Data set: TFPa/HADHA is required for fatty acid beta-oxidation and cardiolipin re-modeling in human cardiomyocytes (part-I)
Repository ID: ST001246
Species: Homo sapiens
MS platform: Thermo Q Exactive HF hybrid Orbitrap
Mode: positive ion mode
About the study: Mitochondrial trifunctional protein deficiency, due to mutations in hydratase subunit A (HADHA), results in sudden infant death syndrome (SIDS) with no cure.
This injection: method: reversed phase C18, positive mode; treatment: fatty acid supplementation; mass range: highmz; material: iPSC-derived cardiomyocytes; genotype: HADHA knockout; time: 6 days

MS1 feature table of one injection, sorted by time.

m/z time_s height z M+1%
1495.596 352 8.0e4 - -
1918.877 352 8.0e4 1 77
1803.848 352 7.6e4 - -
1814.345 352 7.0e4 1 81
1319.819 352 5.9e4 - -
1532.600 352 5.7e4 - -
1790.844 352 5.2e4 - -
1608.196 352 2.4e5 1 98
1442.095 352 2.0e5 1 94
1434.105 352 1.6e5 1 86
1415.003 352 1.3e5 1 111
1791.847 352 1.1e5 - -
1553.187 352 7.4e4 - -
1606.181 352 7.2e4 1 79
1441.586 352 4.8e4 - -
1582.181 353 4.0e5 1 96
1529.202 353 3.6e5 - -
1381.082 353 2.0e5 1 39
1650.237 353 1.6e5 1 107
1849.864 353 1.6e5 2 129
1476.579 353 1.5e5 1 65
1510.589 353 1.5e5 1 69
1895.383 353 1.4e5 - -
1465.589 353 9.2e4 - -
1555.225 353 8.7e4 - -
1829.866 353 7.6e4 2 120
1898.366 353 6.4e4 - -
1677.255 353 4.8e4 - -
1501.595 353 1.3e5 1 121
1490.596 353 1.3e5 1 61
1453.880 353 1.1e5 1 106
1875.369 354 2.2e5 1 80
1624.228 354 2.0e5 1 110
1586.139 354 1.7e5 - -
1454.311 354 1.4e5 1 78
1829.366 354 1.4e5 1 68
1358.884 354 9.4e4 - -
1499.596 354 7.2e4 - -
1571.245 354 2.5e5 1 108
1881.393 354 2.1e5 - -
1855.376 354 1.9e5 1 60
1887.878 354 1.6e5 1 89
1597.259 354 1.5e5 1 102
1899.379 354 1.3e5 1 172
1864.868 354 1.1e5 2 119
1504.606 354 1.0e5 - -
1468.112 354 9.6e4 - -
1329.865 355 1.9e5 1 72
1854.870 355 1.8e5 1 79
1518.267 355 9.7e4 1 106
1523.590 355 8.3e4 - -
1598.146 355 7.0e4 - -
1504.334 355 2.8e5 1 99
1616.204 355 2.3e5 1 90
1900.886 355 2.1e5 2 116
1878.869 355 2.0e5 2 154
1379.869 355 2.0e5 - -
1539.602 355 1.6e5 - -
1881.903 355 1.3e5 - -
1898.880 355 1.2e5 - -
1572.135 355 1.0e5 - -
1890.877 356 3.8e5 1 90
1459.116 356 3.0e5 1 36
1526.594 356 2.2e5 1 56
1587.147 356 1.9e5 - -
1888.371 356 1.7e5 1 80
1503.607 356 1.4e5 - -
1351.844 356 1.4e5 1 72
1881.879 356 1.3e5 1 87
1535.601 356 1.2e5 1 77
1621.158 356 1.2e5 - -
1514.374 356 1.1e5 - -
1440.136 356 6.5e4 - -
1547.243 356 2.9e5 1 87
1531.615 356 1.6e5 1 100
1514.584 356 1.2e5 1 140
1868.888 356 1.0e5 2 121
1499.920 356 5.6e4 1 101
1928.894 357 1.7e5 1 85
1544.622 357 1.6e5 - -
1927.420 357 1.4e5 - -
1933.902 357 1.4e5 1 87
1540.604 357 1.3e5 1 80
1929.395 357 1.3e5 1 115
1519.617 357 1.1e5 - -
1521.901 357 9.3e4 - -
1525.643 357 9.2e4 - -
1871.888 357 8.2e4 1 89
1872.394 357 7.9e4 - -
1560.202 357 3.4e5 - -
1933.404 357 1.5e5 1 94
1924.894 357 1.5e5 1 117
1938.417 357 1.2e5 - -
1536.640 357 1.2e5 1 112
1557.634 357 1.1e5 - -
1521.626 357 9.8e4 1 48
1552.612 357 9.1e4 1 103
1887.900 357 8.4e4 - -
1945.909 357 7.7e4 - -
1506.609 357 6.0e4 1 106
1533.627 358 1.1e5 1 88
1579.130 358 9.6e4 - -
1547.155 358 3.3e5 - -
1570.126 358 2.9e5 1 117
1555.127 358 2.5e5 - -
1488.121 358 1.9e5 1 85
1545.627 358 1.6e5 1 51
1923.418 358 1.4e5 1 74
1942.924 358 1.4e5 - -
1953.943 358 1.2e5 - -
1939.906 358 1.2e5 1 97
1487.104 358 1.2e5 - -
1940.447 358 1.2e5 - -
1937.941 358 1.1e5 1 82
1510.109 358 1.0e5 - -
1915.427 358 9.9e4 - -
1554.657 358 9.1e4 - -
1524.634 358 8.5e4 - -
1969.454 358 8.3e4 - -
1526.647 358 7.7e4 - -
1522.903 358 7.4e4 - -
1574.652 358 6.4e4 - -
1618.113 358 4.2e4 - -
1495.884 358 3.9e4 1 138
1588.162 358 4.0e5 1 90
1535.109 358 2.8e5 - -
1561.220 358 2.4e5 - -
1945.433 358 1.2e5 1 87
1559.640 358 1.1e5 - -
1603.140 358 1.0e5 - -
1565.649 358 8.9e4 - -
1971.436 358 7.9e4 - -
1969.937 358 6.0e4 1 125
1952.452 359 1.1e5 - -
1610.134 359 1.1e5 1 94
1930.941 359 9.0e4 - -
1919.952 360 8.0e4 - -
1561.663 360 1.2e5 1 132
1942.958 360 1.0e5 1 130
1604.141 360 1.0e5 - -
1932.449 360 8.5e4 1 118
1227.961 360 7.4e4 - -
1642.181 360 6.8e4 - -
1674.170 360 6.4e4 - -
1237.871 360 5.7e4 - -
1225.855 360 5.6e4 2 78
1262.858 360 4.8e4 - -
1249.362 360 4.6e4 - -
1568.682 360 3.9e5 2 185
1215.929 360 3.9e5 2 123
1549.192 360 3.8e5 - -
1579.677 360 3.7e5 1 133
1610.743 360 3.3e5 - -
1585.699 360 2.8e5 1 92
1614.182 360 2.8e5 1 101
1595.242 360 2.3e5 1 96
1597.733 360 2.0e5 - -
1973.479 360 2.0e5 2 151
1494.177 360 2.0e5 - -
1566.674 360 1.9e5 1 115
1550.652 360 1.8e5 1 63
1522.204 360 1.8e5 - -
1555.669 360 1.7e5 2 164
1576.673 360 1.5e5 1 94
1960.980 360 1.5e5 1 142
1949.973 360 1.5e5 - -
1575.697 360 1.4e5 - -
1613.148 360 1.4e5 - -
1961.479 360 1.4e5 2 151
1538.653 360 1.3e5 1 97
1564.663 360 1.2e5 1 74
1982.006 360 1.2e5 - -
1202.919 360 1.2e5 2 146
1578.471 360 1.1e5 - -
1210.381 360 1.1e5 - -
1251.828 360 1.1e5 1 68
1619.658 360 1.1e5 1 87
1931.952 360 1.1e5 1 86
1232.396 360 1.0e5 - -
1534.210 360 1.0e5 1 88
1633.672 360 1.0e5 - -
1245.912 360 1.0e5 - -
1639.718 360 9.6e4 2 164
1220.877 360 9.6e4 - -
1683.187 360 9.5e4 - -
1201.392 360 8.5e4 2 129
1643.158 360 8.2e4 1 88
1596.710 360 8.1e4 - -
1264.874 360 7.4e4 - -
1631.677 360 7.3e4 2 229
1246.409 360 6.8e4 2 125
1227.364 360 6.6e4 - -
1221.385 360 6.3e4 - -
1242.382 360 5.8e4 - -
1647.154 360 5.3e4 - -
1232.895 360 4.6e4 - -
1210.876 360 4.5e4 - -
1603.705 361 3.0e5 - -
1993.526 361 2.7e5 - -
1993.015 361 2.4e5 - -
1592.692 361 2.3e5 - -
1972.977 361 1.9e5 1 156
1656.167 361 1.8e5 1 114
1967.979 361 1.8e5 - -
1955.479 361 1.7e5 - -
1574.686 361 1.6e5 2 168
1233.385 361 1.5e5 2 157
1971.474 361 1.5e5 - -
1650.159 361 1.4e5 1 81
1951.971 361 1.4e5 - -
1636.167 361 1.4e5 - -
1639.207 361 1.3e5 1 117
1956.968 361 1.3e5 - -
1625.694 361 1.3e5 1 95
1558.694 361 1.3e5 - -
1951.487 361 1.2e5 - -
1238.860 361 1.2e5 - -
1943.465 361 1.1e5 1 133
1209.894 361 9.7e4 - -
1984.486 361 9.3e4 - -
1230.379 361 8.5e4 2 138
1243.877 361 7.8e4 - -
1619.678 361 7.3e4 1 130
1509.138 361 7.0e4 - -
1666.189 361 6.3e4 - -
1236.381 361 6.3e4 - -
1263.364 361 5.0e4 2 103
1216.862 361 4.2e4 - -
1640.689 362 8.9e4 - -
1217.915 362 3.2e5 1 39
1548.205 362 2.5e5 - -
1600.702 362 2.5e5 2 259
1613.696 362 2.0e5 1 105
1654.187 362 1.7e5 1 66
1955.448 362 1.5e5 2 120
1612.723 362 1.5e5 - -
1239.863 362 1.2e5 1 52
1626.675 362 9.3e4 - -
1238.356 362 9.3e4 1 120
1624.689 362 9.3e4 - -
1621.665 362 8.3e4 2 158
1649.154 362 5.3e4 - -
1644.679 362 4.8e4 - -
1273.809 362 4.1e4 - -
1591.183 362 3.8e5 - -
1602.698 362 3.7e5 1 99
1632.209 362 2.8e5 1 84
1576.467 362 2.5e5 1 93
1987.472 362 2.5e5 - -
1983.979 362 2.3e5 - -
1983.467 362 2.3e5 - -
1963.986 362 2.2e5 - -
1572.653 362 2.0e5 1 64
1218.416 362 2.0e5 - -
1617.181 362 1.8e5 1 90
1208.895 362 1.5e5 2 91
1620.162 362 1.3e5 - -
1616.701 362 1.2e5 - -
1219.878 362 1.1e5 2 121
1634.657 362 6.3e4 1 65
1554.185 363 3.3e5 1 78
1593.676 363 2.9e5 2 229
1605.148 363 2.8e5 - -
1596.140 363 2.8e5 - -
1988.980 363 2.6e5 - -
1965.942 363 2.5e5 1 93
1976.478 363 2.5e5 1 86
1979.959 363 2.3e5 - -
1976.963 363 2.3e5 1 104
1989.470 363 2.2e5 1 76
1605.667 363 2.1e5 1 90
1636.133 363 1.7e5 1 66
1996.497 363 1.7e5 - -
1997.981 363 1.7e5 - -
1954.948 363 1.6e5 1 111
1578.686 363 1.6e5 - -
1559.660 363 1.6e5 - -
1578.417 363 1.6e5 - -
1583.646 363 1.4e5 - -
1998.477 363 1.4e5 1 86
1608.646 363 1.3e5 1 82
1472.104 363 1.0e5 - -
1936.948 363 9.6e4 - -
1351.075 363 7.2e4 - -
1206.864 363 6.1e4 - -
1572.137 363 2.7e5 - -
1628.255 363 2.6e5 1 82
1968.931 363 2.3e5 - -
1585.659 363 2.2e5 - -
1520.096 363 2.2e5 1 97
1991.942 363 2.1e5 - -
1957.448 363 2.1e5 1 79
1527.148 363 2.0e5 1 92
1638.158 363 1.9e5 - -
1957.926 363 1.8e5 1 100
1967.451 363 1.7e5 - -
1597.656 363 1.7e5 - -
1652.257 363 1.7e5 1 101
1954.466 363 1.5e5 - -
1563.648 363 1.5e5 - -
1945.917 363 1.4e5 - -
1511.118 363 1.2e5 - -
1620.641 363 1.2e5 - -
1283.856 363 1.1e5 1 65
1617.682 363 9.4e4 2 171
1966.921 364 1.6e5 - -
1596.636 364 1.0e5 - -
1569.643 364 5.9e4 - -
1210.857 364 4.4e4 1 96
1610.210 365 3.8e5 1 101
1550.139 365 3.0e5 1 86
1969.420 365 2.7e5 1 91
1584.652 365 2.4e5 - -
1971.906 365 2.3e5 1 78
1972.409 365 2.2e5 1 105
1537.139 365 2.0e5 - -
1573.129 365 1.9e5 1 98
1486.121 365 1.9e5 1 79
1533.171 365 1.7e5 - -
1981.426 365 1.5e5 1 129
1979.909 365 1.5e5 1 156
1964.408 365 1.4e5 1 94
1955.908 365 1.4e5 - -
1977.919 365 1.3e5 - -
1993.916 365 1.3e5 - -
1995.908 365 1.2e5 - -
1959.414 365 1.2e5 2 169
1588.631 365 1.2e5 1 59
1635.209 365 1.1e5 - -
1510.119 365 1.1e5 - -
1997.912 365 1.0e5 1 75
1996.408 365 9.2e4 1 99
1988.407 365 8.7e4 - -
1606.637 365 8.2e4 - -
1552.615 365 6.6e4 - -
1612.637 365 6.4e4 - -
1540.359 365 6.2e4 1 102
1622.615 365 5.0e4 - -
1305.839 365 4.9e4 1 86
1610.112 365 3.6e5 1 95
1573.609 365 1.4e5 2 127
1576.627 365 1.4e5 1 72
1946.907 365 1.3e5 2 136
1586.618 365 1.3e5 2 178
1598.627 365 1.1e5 1 102
1632.085 365 1.1e5 1 137
1395.869 365 8.1e4 1 65
1608.607 365 5.8e4 - -
1560.609 365 5.6e4 - -
1658.122 365 4.3e4 - -
1624.634 365 3.7e4 - -
1562.617 366 1.7e5 1 77
1935.898 366 9.9e4 2 124
1578.084 366 9.2e4 1 117
1934.398 366 8.4e4 1 133
1598.105 366 8.1e4 - -
1554.622 366 7.3e4 2 141
1957.297 366 7.2e4 - -
1976.898 366 6.8e4 - -
1579.622 366 5.4e4 - -
1626.077 366 4.6e4 1 87
1556.624 366 4.5e4 - -
1614.595 366 4.3e4 - -
1918.393 366 4.0e4 - -
1546.116 366 2.8e5 1 106
1209.732 366 2.8e5 1 68
1539.126 366 2.6e5 - -
1606.076 366 2.5e5 1 84
1531.148 366 1.8e5 - -
1955.401 366 1.1e5 - -
1427.105 366 8.9e4 1 91
1473.108 366 8.8e4 - -
1932.894 366 8.4e4 1 134
1546.622 366 6.2e4 - -
1943.413 366 5.8e4 - -
1911.891 366 5.6e4 1 75
1917.891 366 5.0e4 - -
1979.293 366 4.9e4 1 86
1621.608 366 4.5e4 - -
1529.610 366 3.9e4 1 68
1537.610 366 9.4e4 1 91
1942.891 366 6.4e4 1 131
1595.212 366 4.3e4 - -
1635.124 366 3.9e4 - -
1909.887 366 3.8e4 - -
1944.383 367 9.5e4 1 108
1510.167 367 8.8e4 - -
1958.324 367 7.2e4 - -
1559.597 367 6.8e4 - -
1453.121 367 6.6e4 1 97
1931.406 367 6.2e4 1 101
1570.602 367 6.1e4 - -
1204.775 367 5.8e4 1 83
1929.897 367 5.6e4 1 130
1557.620 367 5.6e4 1 110
1977.886 367 5.4e4 - -
1900.877 367 5.3e4 - -
1600.059 367 4.7e4 1 79
1919.371 367 4.6e4 2 136
1521.612 367 4.0e4 - -
